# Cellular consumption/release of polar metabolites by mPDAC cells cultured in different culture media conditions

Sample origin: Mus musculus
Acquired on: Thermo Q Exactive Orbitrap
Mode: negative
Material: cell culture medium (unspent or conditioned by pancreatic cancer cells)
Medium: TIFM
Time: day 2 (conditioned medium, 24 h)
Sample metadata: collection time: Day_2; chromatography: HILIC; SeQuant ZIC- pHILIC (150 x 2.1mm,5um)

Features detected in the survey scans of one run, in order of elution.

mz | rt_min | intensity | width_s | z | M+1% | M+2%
115.956 | 12.86 | 2.7e4 | 12 | - | - | -
85.160 | 12.86 | 2.4e4 | 11 | - | - | -
213.003 | 12.88 | 2.1e5 | 15 | - | - | -
104.004 | 12.88 | 4.6e4 | 20 | - | - | -
245.159 | 12.88 | 4.2e4 | 20 | - | - | -
130.846 | 12.88 | 3.4e4 | 23 | - | - | -
119.313 | 12.88 | 3.2e4 | 10 | - | - | -
423.943 | 12.90 | 6.9e4 | 7 | - | - | -
159.538 | 12.92 | 4.2e4 | 8 | - | - | -
166.995 | 12.92 | 3.7e4 | 19 | - | - | -
135.032 | 12.92 | 3.0e4 | 13 | - | - | -
176.458 | 12.92 | 2.8e4 | 6 | - | - | -
115.917 | 12.92 | 2.2e4 | 11 | - | - | -
190.990 | 12.94 | 7.8e4 | 10 | - | - | -
216.983 | 12.94 | 3.3e4 | 8 | - | - | -
175.026 | 12.94 | 2.9e4 | 17 | - | - | -
76.971 | 12.96 | 2.2e5 | 34 | - | - | -
94.994 | 12.96 | 8.3e4 | 7 | - | - | -
211.057 | 12.96 | 5.6e4 | 7 | - | - | -
637.914 | 12.96 | 4.5e4 | 18 | - | - | -
105.039 | 12.96 | 2.8e4 | 11 | - | - | -
667.946 | 12.96 | 2.4e4 | 12 | - | - | -
553.765 | 12.98 | 4.0e4 | 8 | - | - | -
334.993 | 12.98 | 3.7e4 | 8 | - | - | -
107.935 | 12.98 | 2.4e4 | 12 | - | - | -
160.951 | 12.98 | 2.3e4 | 17 | - | - | -
611.151 | 12.98 | 2.2e4 | 11 | - | - | -
94.989 | 13.00 | 4.7e4 | 8 | - | - | -
94.972 | 13.00 | 3.3e4 | 8 | - | - | -
277.041 | 13.00 | 2.7e4 | 12 | - | - | -
221.033 | 13.02 | 3.3e4 | 18 | - | - | -
157.052 | 13.02 | 2.6e4 | 6 | - | - | -
107.046 | 13.02 | 2.4e4 | 8 | - | - | -
76.342 | 13.02 | 2.1e4 | 16 | - | - | -
171.076 | 13.04 | 3.3e4 | 13 | - | - | -
272.073 | 13.04 | 3.0e4 | 10 | - | - | -
104.004 | 13.04 | 2.9e4 | 7 | - | - | -
123.990 | 13.04 | 2.3e4 | 12 | - | - | -
136.100 | 13.06 | 2.6e5 | 16 | - | - | -
115.004 | 13.06 | 5.0e4 | 25 | - | - | -
285.156 | 13.08 | 3.0e4 | 14 | - | - | -
210.974 | 13.08 | 2.8e4 | 39 | - | - | -
172.966 | 13.08 | 2.7e4 | 6 | - | - | -
305.050 | 13.10 | 2.0e5 | 17 | - | - | -
191.042 | 13.12 | 5.0e4 | 12 | - | - | -
227.072 | 13.12 | 2.1e4 | 17 | - | - | -
172.966 | 13.14 | 3.5e4 | 16 | - | - | -
277.966 | 13.14 | 3.0e4 | 45 | - | - | -
553.702 | 13.14 | 2.8e4 | 8 | - | - | -
383.028 | 13.14 | 2.6e4 | 14 | - | - | -
334.958 | 13.14 | 2.4e4 | 6 | - | - | -
159.539 | 13.16 | 2.1e4 | 37 | - | - | -
154.063 | 13.18 | 2.5e4 | 39 | - | - | -
113.056 | 13.20 | 3.2e4 | 24 | - | - | -
191.059 | 13.20 | 2.5e4 | 12 | - | - | -
143.036 | 13.20 | 2.4e4 | 48 | - | - | -
423.941 | 13.22 | 3.8e4 | 11 | - | - | -
159.481 | 13.22 | 3.8e4 | 44 | - | - | -
262.955 | 13.22 | 2.7e4 | 47 | - | - | -
136.045 | 13.24 | 8.9e4 | 50 | - | - | -
436.138 | 13.26 | 6.5e4 | 14 | - | - | -
172.951 | 13.26 | 3.9e4 | 22 | - | - | -
115.922 | 13.26 | 3.0e4 | 18 | - | - | -
132.869 | 13.26 | 2.0e4 | 68 | - | - | -
325.187 | 13.26 | 2.0e4 | 50 | - | - | -
204.915 | 13.28 | 2.0e4 | 50 | - | - | -
172.972 | 13.30 | 5.5e4 | 63 | - | - | -
131.047 | 13.30 | 2.4e4 | 13 | - | - | -
210.903 | 13.30 | 2.3e4 | 23 | - | - | -
159.424 | 13.30 | 2.0e4 | 12 | - | - | -
135.032 | 13.30 | 2.0e4 | 18 | - | - | -
154.967 | 13.32 | 9.3e4 | 13 | - | - | -
115.005 | 13.32 | 4.6e4 | 12 | - | - | -
450.951 | 13.32 | 3.7e4 | 35 | - | - | -
104.004 | 13.32 | 3.5e4 | 12 | - | - | -
174.949 | 13.34 | 7.0e4 | 59 | - | - | -
158.945 | 13.34 | 3.5e4 | 65 | - | - | -
480.155 | 13.34 | 2.5e4 | 16 | - | - | -
334.992 | 13.34 | 2.3e4 | 6 | - | - | -
158.011 | 13.34 | 2.0e4 | 60 | - | - | -
200.953 | 13.34 | 2.0e4 | 24 | - | - | -
373.974 | 13.36 | 2.8e4 | 25 | - | - | -
553.753 | 13.38 | 2.4e4 | 8 | - | - | -
115.004 | 13.40 | 5.0e4 | 10 | - | - | -
330.904 | 13.40 | 2.8e4 | 35 | - | - | -
76.971 | 13.42 | 2.4e5 | 10 | - | - | -
275.938 | 13.46 | 2.6e4 | 21 | - | - | -
120.013 | 13.46 | 2.4e4 | 57 | - | - | -
468.110 | 13.46 | 2.0e4 | 10 | - | - | -
222.917 | 13.46 | 2.0e4 | 40 | - | - | -
358.883 | 13.48 | 3.2e4 | 29 | - | - | -
334.959 | 13.48 | 2.7e4 | 7 | - | - | -
295.998 | 13.48 | 2.3e4 | 22 | - | - | -
224.918 | 13.50 | 3.5e4 | 17 | - | - | -
118.952 | 13.50 | 3.4e4 | 18 | - | - | -
234.930 | 13.50 | 2.0e4 | 8 | - | - | -
288.952 | 13.52 | 2.8e4 | 37 | - | - | -
348.915 | 13.52 | 2.2e4 | 33 | - | - | -
270.937 | 13.52 | 2.0e4 | 15 | - | - | -
87.009 | 13.54 | 6.8e4 | 32 | - | - | -
252.926 | 13.54 | 5.9e4 | 38 | - | - | -
564.241 | 13.54 | 2.6e4 | 29 | - | - | -
408.903 | 13.54 | 2.0e4 | 41 | - | - | -
423.934 | 13.56 | 4.4e4 | 13 | - | - | -
115.005 | 13.56 | 4.2e4 | 5 | - | - | -
414.879 | 13.56 | 3.4e4 | 29 | - | - | -
89.044 | 13.56 | 2.4e4 | 15 | - | - | -
753.665 | 13.56 | 2.2e4 | 29 | - | - | -
133.034 | 13.56 | 2.1e4 | 7 | - | - | -
76.971 | 13.58 | 2.3e5 | 5 | - | - | -
94.994 | 13.58 | 1.0e5 | 21 | - | - | -
85.030 | 13.58 | 6.4e4 | 30 | - | - | -
200.988 | 13.60 | 2.9e4 | 45 | - | - | -
311.171 | 13.60 | 2.4e4 | 44 | - | - | -
88.511 | 13.60 | 2.1e4 | 9 | - | - | -
423.975 | 13.62 | 3.3e4 | 7 | - | - | -
562.862 | 13.62 | 3.1e4 | 26 | - | - | -
407.905 | 13.64 | 3.2e4 | 44 | - | - | -
412.095 | 13.64 | 2.3e4 | 45 | - | - | -
113.025 | 13.64 | 2.0e4 | 57 | - | - | -
241.059 | 13.66 | 5.1e4 | 13 | - | - | -
172.952 | 13.68 | 4.5e4 | 41 | - | - | -
137.942 | 13.68 | 3.3e4 | 30 | - | - | -
297.975 | 13.68 | 2.9e4 | 50 | - | - | -
124.008 | 13.70 | 9.2e4 | 79 | - | - | -
115.005 | 13.70 | 4.3e4 | 18 | - | - | -
78.919 | 13.70 | 4.1e4 | 88 | - | - | -
135.946 | 13.72 | 9.0e4 | 34 | - | - | -
104.004 | 13.72 | 2.8e4 | 6 | - | - | -
477.086 | 13.72 | 2.7e4 | 33 | - | - | -
145.015 | 13.72 | 2.0e4 | 51 | - | - | -
386.037 | 13.74 | 9.0e4 | 15 | - | - | -
484.883 | 13.74 | 7.8e4 | 38 | 1 | 33 | -
362.061 | 13.74 | 2.0e4 | 39 | - | - | -
102.188 | 13.77 | 2.3e4 | 17 | - | - | -
662.396 | 13.77 | 2.3e4 | 6 | - | - | -
84.012 | 13.79 | 3.3e4 | 9 | - | - | -
94.969 | 13.79 | 2.1e4 | 9 | - | - | -
191.031 | 13.81 | 3.6e4 | 12 | - | - | -
178.055 | 13.81 | 2.3e4 | 13 | - | - | -
334.970 | 13.81 | 2.1e4 | 5 | - | - | -
423.940 | 13.83 | 4.2e4 | 9 | - | - | -
637.903 | 13.83 | 2.8e4 | 17 | - | - | -
337.901 | 13.83 | 2.1e4 | 55 | - | - | -
466.872 | 13.83 | 2.0e4 | 36 | - | - | -
314.850 | 13.85 | 3.1e4 | 24 | - | - | -
315.851 | 13.87 | 4.4e4 | 31 | - | - | -
312.852 | 13.87 | 4.4e4 | 40 | - | - | -
191.014 | 13.87 | 4.2e4 | 7 | - | - | -
317.851 | 13.87 | 3.2e4 | 18 | - | - | -
131.995 | 13.87 | 2.9e4 | 30 | - | - | -
104.004 | 13.87 | 2.8e4 | 15 | - | - | -
127.012 | 13.87 | 2.2e4 | 89 | - | - | -
88.512 | 13.87 | 2.0e4 | 12 | - | - | -
102.188 | 13.87 | 2.0e4 | 25 | - | - | -
209.069 | 13.89 | 2.5e4 | 34 | - | - | -
320.853 | 13.89 | 2.4e4 | 33 | - | - | -
238.872 | 13.91 | 1.0e5 | 38 | - | - | -
318.851 | 13.91 | 6.2e4 | 46 | - | - | -
316.850 | 13.91 | 5.1e4 | 32 | - | - | -
320.898 | 13.91 | 3.7e4 | 64 | - | - | -
184.063 | 13.91 | 2.4e4 | 91 | - | - | -
335.905 | 13.91 | 2.4e4 | 77 | - | - | -
172.967 | 13.93 | 4.8e4 | 34 | - | - | -
398.876 | 13.93 | 2.0e4 | 80 | - | - | -
240.873 | 13.95 | 1.3e5 | 36 | - | - | -
234.874 | 13.95 | 6.4e4 | 51 | - | - | -
236.872 | 13.95 | 5.0e4 | 34 | - | - | -
237.873 | 13.97 | 8.9e4 | 38 | - | - | -
159.480 | 13.97 | 3.2e4 | 8 | - | - | -
423.969 | 13.97 | 2.9e4 | 6 | - | - | -
135.032 | 13.97 | 2.3e4 | 48 | - | - | -
139.977 | 13.97 | 2.1e4 | 72 | - | - | -
172.971 | 14.01 | 5.6e4 | 7 | - | - | -
242.875 | 14.01 | 4.8e4 | 38 | - | - | -
239.873 | 14.01 | 4.8e4 | 42 | - | - | -
172.980 | 14.01 | 2.7e4 | 41 | - | - | -
144.031 | 14.01 | 2.4e4 | 39 | - | - | -
94.978 | 14.03 | 8.7e4 | 15 | - | - | -
172.951 | 14.03 | 7.2e4 | 24 | - | - | -
314.933 | 14.03 | 3.7e4 | 22 | - | - | -
315.930 | 14.03 | 2.3e4 | 27 | - | - | -
865.170 | 14.03 | 2.2e4 | 22 | - | - | -
136.045 | 14.05 | 6.8e4 | 13 | - | - | -
397.044 | 14.05 | 3.8e4 | 19 | - | - | -
229.082 | 14.05 | 2.9e4 | 17 | - | - | -
172.936 | 14.05 | 2.2e4 | 13 | - | - | -
319.066 | 14.07 | 2.5e5 | 18 | 1 | 12 | -
136.938 | 14.07 | 3.3e4 | 19 | - | - | -
241.088 | 14.07 | 2.6e4 | 23 | - | - | -
408.669 | 14.07 | 2.5e4 | 59 | - | - | -
237.959 | 14.07 | 2.2e4 | 29 | - | - | -
151.120 | 14.09 | 1.6e5 | 18 | - | - | -
312.901 | 14.09 | 6.9e4 | 71 | - | - | -
185.092 | 14.09 | 3.0e4 | 16 | - | - | -
294.891 | 14.09 | 2.3e4 | 29 | - | - | -
140.979 | 14.09 | 2.2e4 | 59 | - | - | -
313.934 | 14.11 | 1.5e5 | 65 | - | - | -
159.474 | 14.11 | 3.3e4 | 6 | - | - | -
257.927 | 14.11 | 2.2e4 | 76 | - | - | -
